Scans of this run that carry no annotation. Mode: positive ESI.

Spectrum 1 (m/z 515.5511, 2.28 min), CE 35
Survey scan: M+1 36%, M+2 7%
mass | I(rel)
----- | -----
258.279 | 1.00
259.282 | 0.98

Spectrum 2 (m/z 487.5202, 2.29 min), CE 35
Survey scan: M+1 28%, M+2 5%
mass | I(rel)
----- | -----
230.248 | 0.90
258.279 | 1.00
487.520 | 0.03

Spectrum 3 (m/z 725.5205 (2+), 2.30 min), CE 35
mass | I(rel)
----- | -----
133.086 | 1.00
173.458 | 0.89
177.112 | 0.54
199.125 | 0.27
221.138 | 0.27
243.152 | 0.09
265.164 | 0.10
309.191 | 0.12
341.341 | 0.11
353.217 | 0.16
397.242 | 0.11
717.513 | 0.09
762.582 | 0.08
872.538 | 0.09
1004.624 | 0.10
1019.741 | 0.08
1036.767 | 0.11
1301.584 | 0.08

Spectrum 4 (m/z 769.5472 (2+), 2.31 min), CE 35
mass | I(rel)
----- | -----
133.086 | 1.00
161.117 | 0.08
173.455 | 0.23
173.465 | 0.24
175.096 | 0.08
177.112 | 0.48
221.138 | 0.39
309.190 | 0.13
341.342 | 0.18
353.217 | 0.10
385.368 | 0.08
769.545 | 0.14
828.516 | 0.08
916.573 | 0.07
1049.645 | 0.12
1212.875 | 0.10
1256.890 | 0.09
1257.904 | 0.08

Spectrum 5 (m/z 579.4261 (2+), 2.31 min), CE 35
mass | I(rel)
----- | -----
117.091 | 0.16
131.070 | 0.09
133.086 | 1.00
134.089 | 0.08
173.462 | 0.67
177.112 | 0.59
199.125 | 0.17
221.138 | 0.38
221.640 | 0.09
265.164 | 0.11
309.190 | 0.13
313.310 | 0.13
353.217 | 0.11
591.359 | 0.10
635.385 | 0.10
679.410 | 0.17
740.467 | 0.10
784.490 | 0.09

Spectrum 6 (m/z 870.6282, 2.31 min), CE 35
mass | I(rel)
----- | -----
109.101 | 0.59
133.086 | 0.80
148.996 | 0.60
184.073 | 0.76
222.744 | 0.70
227.128 | 0.66
326.379 | 0.98
507.370 | 0.99
523.362 | 1.00
576.036 | 0.64
658.374 | 0.79

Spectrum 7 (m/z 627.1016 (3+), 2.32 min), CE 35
mass | I(rel)
----- | -----
155.099 | 0.15
173.458 | 1.00
177.112 | 0.70
199.126 | 0.30
221.138 | 0.47
221.640 | 0.19
231.289 | 0.15
243.151 | 0.16
251.360 | 0.15
258.279 | 0.37
265.164 | 0.21
283.174 | 0.23
286.325 | 0.16
322.914 | 0.17
327.201 | 0.18
353.217 | 0.19
501.297 | 0.16
844.577 | 0.19

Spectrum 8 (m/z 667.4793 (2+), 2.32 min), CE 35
mass | I(rel)
----- | -----
133.086 | 1.00
134.089 | 0.15
161.117 | 0.14
173.454 | 0.47
173.464 | 0.78
177.112 | 0.32
178.115 | 0.11
221.138 | 0.24
264.430 | 0.13
275.086 | 0.13
288.606 | 0.11
313.308 | 0.19
348.540 | 0.12
351.900 | 0.11
398.482 | 0.11
547.344 | 0.15
639.691 | 0.14
919.111 | 0.15

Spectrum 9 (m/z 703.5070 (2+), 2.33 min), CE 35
mass | I(rel)
----- | -----
125.000 | 0.05
133.086 | 0.34
134.089 | 0.04
173.456 | 0.16
173.466 | 0.07
177.112 | 0.22
178.115 | 0.06
184.073 | 0.08
221.138 | 0.07
342.344 | 0.04
505.314 | 0.03
547.322 | 0.05
687.482 | 0.32
688.484 | 0.07
705.016 | 0.04
705.491 | 1.00
1170.852 | 0.04
1388.641 | 0.03

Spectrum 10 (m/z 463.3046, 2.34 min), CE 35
mass | I(rel)
----- | -----
73.047 | 0.10
91.057 | 0.18
149.044 | 0.09
164.920 | 0.13
167.055 | 0.15
184.073 | 0.10
223.063 | 0.57
225.043 | 0.74
227.022 | 0.15
268.978 | 0.08
281.051 | 0.19
283.030 | 0.19
285.010 | 0.18
297.083 | 0.09
299.061 | 1.00
355.070 | 0.31
359.029 | 0.12
463.304 | 0.44

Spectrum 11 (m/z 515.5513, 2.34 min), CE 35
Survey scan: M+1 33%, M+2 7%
mass | I(rel)
----- | -----
258.279 | 1.00

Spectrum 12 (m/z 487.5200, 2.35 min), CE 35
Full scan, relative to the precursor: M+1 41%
mass | I(rel)
----- | -----
230.248 | 1.00
258.279 | 0.99
487.519 | 0.04

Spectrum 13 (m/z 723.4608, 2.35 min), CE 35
mass | I(rel)
----- | -----
87.045 | 0.55
117.082 | 0.46
123.055 | 0.57
184.074 | 0.97
227.129 | 0.60
258.280 | 0.81
310.081 | 0.49
432.173 | 0.55
434.092 | 0.54
723.463 | 1.00

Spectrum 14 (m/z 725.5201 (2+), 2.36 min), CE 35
mass | I(rel)
----- | -----
133.086 | 0.86
134.090 | 0.23
152.958 | 0.12
163.860 | 0.12
173.454 | 0.38
173.463 | 1.00
177.112 | 0.36
210.166 | 0.14
221.138 | 0.23
270.223 | 0.14
298.080 | 0.16
640.182 | 0.17
1121.161 | 0.20

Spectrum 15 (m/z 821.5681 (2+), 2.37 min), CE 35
mass | I(rel)
----- | -----
143.342 | 0.05
165.522 | 0.06
173.459 | 1.00
177.112 | 0.17
183.433 | 0.06
184.073 | 0.13
188.098 | 0.05
193.656 | 0.07
221.138 | 0.07
224.966 | 0.05
357.336 | 0.07
424.435 | 0.07
914.908 | 0.08
969.230 | 0.07
1082.178 | 0.07
1129.677 | 0.06
1497.858 | 0.08

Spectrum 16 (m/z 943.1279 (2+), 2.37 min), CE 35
mass | I(rel)
----- | -----
173.460 | 0.11
227.200 | 1.00
228.204 | 0.12
1641.024 | 0.04

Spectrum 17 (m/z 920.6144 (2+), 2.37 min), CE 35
mass | I(rel)
----- | -----
173.463 | 0.10
177.112 | 0.04
227.200 | 1.00
228.204 | 0.06
258.279 | 0.04
903.662 | 0.09
1596.995 | 0.04

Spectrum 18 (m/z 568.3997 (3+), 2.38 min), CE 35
mass | I(rel)
----- | -----
147.345 | 0.12
147.356 | 0.25
147.366 | 0.14
173.454 | 0.18
173.463 | 0.36
175.097 | 0.12
177.112 | 1.00
199.125 | 0.32
221.138 | 0.59
243.152 | 0.15
258.279 | 0.15
283.175 | 0.21
353.218 | 0.12
357.337 | 0.17
547.329 | 0.13
551.411 | 0.13
551.453 | 0.12
679.410 | 0.12

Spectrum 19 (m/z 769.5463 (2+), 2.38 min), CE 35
mass | I(rel)
----- | -----
131.070 | 0.08
133.086 | 1.00
173.459 | 0.48
175.096 | 0.12
177.112 | 0.41
199.125 | 0.09
207.638 | 0.09
221.138 | 0.30
265.165 | 0.10
283.175 | 0.08
284.331 | 0.12
285.335 | 0.09
309.191 | 0.09
341.342 | 0.13
385.368 | 0.15
761.536 | 0.08
769.545 | 0.20
1048.644 | 0.08

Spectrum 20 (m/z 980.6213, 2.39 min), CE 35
mass | I(rel)
----- | -----
104.107 | 0.33
125.000 | 0.05
133.086 | 0.04
177.073 | 0.03
184.073 | 0.70
282.277 | 0.04
283.083 | 0.04
383.430 | 0.04
478.329 | 0.11
487.072 | 0.04
496.340 | 1.00
663.047 | 0.04
675.828 | 0.03

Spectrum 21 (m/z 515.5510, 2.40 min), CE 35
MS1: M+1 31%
mass | I(rel)
----- | -----
258.279 | 1.00
515.551 | 0.05

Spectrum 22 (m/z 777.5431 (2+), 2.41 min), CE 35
mass | I(rel)
----- | -----
133.086 | 0.69
144.399 | 0.07
148.282 | 0.06
173.461 | 1.00
177.112 | 0.19
201.063 | 0.07
202.691 | 0.09
205.560 | 0.07
221.138 | 0.16
239.444 | 0.08
316.003 | 0.08
348.119 | 0.08
547.361 | 0.10
664.422 | 0.08
875.009 | 0.08
1405.989 | 0.09

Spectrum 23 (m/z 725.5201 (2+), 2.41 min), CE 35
mass | I(rel)
----- | -----
124.798 | 0.07
129.196 | 0.06
133.086 | 0.70
141.205 | 0.07
143.753 | 0.08
173.459 | 1.00
177.112 | 0.25
199.125 | 0.15
208.584 | 0.10
221.137 | 0.20
247.656 | 0.10
341.343 | 0.12
369.293 | 0.10
385.368 | 0.13
496.338 | 0.18
546.043 | 0.10
717.007 | 0.16
784.489 | 0.11

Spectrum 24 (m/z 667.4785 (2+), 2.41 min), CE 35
mass | I(rel)
----- | -----
133.086 | 1.00
147.342 | 0.17
147.353 | 0.29
147.362 | 0.39
147.372 | 0.16
147.382 | 0.17
173.462 | 0.79
177.112 | 0.29
184.073 | 0.57
186.473 | 0.13
221.137 | 0.15
340.254 | 0.15
360.278 | 0.15
374.748 | 0.14
624.441 | 0.15
648.017 | 0.14
1167.498 | 0.14
1240.087 | 0.16

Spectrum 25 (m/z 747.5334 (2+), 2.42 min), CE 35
mass | I(rel)
----- | -----
131.070 | 0.08
133.086 | 1.00
134.089 | 0.08
173.455 | 0.50
173.464 | 0.74
175.097 | 0.09
177.112 | 0.37
183.709 | 0.08
199.125 | 0.09
221.138 | 0.23
265.165 | 0.10
301.319 | 0.08
325.702 | 0.09
341.342 | 0.09
441.922 | 0.11
634.112 | 0.09
730.538 | 0.16
1035.109 | 0.08

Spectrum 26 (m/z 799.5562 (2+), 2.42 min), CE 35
mass | I(rel)
----- | -----
133.086 | 1.00
134.089 | 0.09
173.453 | 0.09
173.463 | 0.42
177.112 | 0.46
199.125 | 0.10
221.138 | 0.28
283.175 | 0.08
309.190 | 0.08
313.310 | 0.16
357.336 | 0.09
791.041 | 0.08
791.545 | 0.12
799.554 | 0.25
960.590 | 0.08
1096.789 | 0.08
1180.727 | 0.09
1228.869 | 0.09

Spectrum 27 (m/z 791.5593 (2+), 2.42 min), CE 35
mass | I(rel)
----- | -----
133.086 | 1.00
147.343 | 0.12
147.353 | 0.17
147.362 | 0.22
147.372 | 0.12
173.460 | 0.58
175.096 | 0.10
177.112 | 0.55
199.125 | 0.14
221.138 | 0.26
327.203 | 0.10
353.218 | 0.09
385.367 | 0.13
410.094 | 0.10
774.563 | 0.13
775.531 | 0.14
783.550 | 0.13
1004.610 | 0.11

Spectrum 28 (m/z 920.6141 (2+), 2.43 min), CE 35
mass | I(rel)
----- | -----
173.460 | 0.07
177.112 | 0.05
227.200 | 1.00
228.204 | 0.09
903.659 | 0.06
1597.009 | 0.04

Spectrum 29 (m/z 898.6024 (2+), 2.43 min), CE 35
mass | I(rel)
----- | -----
173.457 | 0.03
227.200 | 1.00
228.204 | 0.06
1552.976 | 0.05

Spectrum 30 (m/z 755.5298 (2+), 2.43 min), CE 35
mass | I(rel)
----- | -----
133.086 | 0.82
150.565 | 0.07
152.652 | 0.08
173.462 | 1.00
177.112 | 0.46
177.715 | 0.08
197.995 | 0.09
221.138 | 0.12
222.810 | 0.09
251.546 | 0.09
257.317 | 0.08
313.309 | 0.15
353.220 | 0.11
357.610 | 0.09
446.474 | 0.10
623.607 | 0.10
747.518 | 0.16
755.529 | 0.15

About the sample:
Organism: Homo sapiens
Instrument: Obitrap ID-X Tribrid
Method: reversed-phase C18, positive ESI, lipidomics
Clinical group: deceased body donor
Material: tibial bone
Time: 2-10 days (fresh, pre-placement)
Decomposition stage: Fresh
Title: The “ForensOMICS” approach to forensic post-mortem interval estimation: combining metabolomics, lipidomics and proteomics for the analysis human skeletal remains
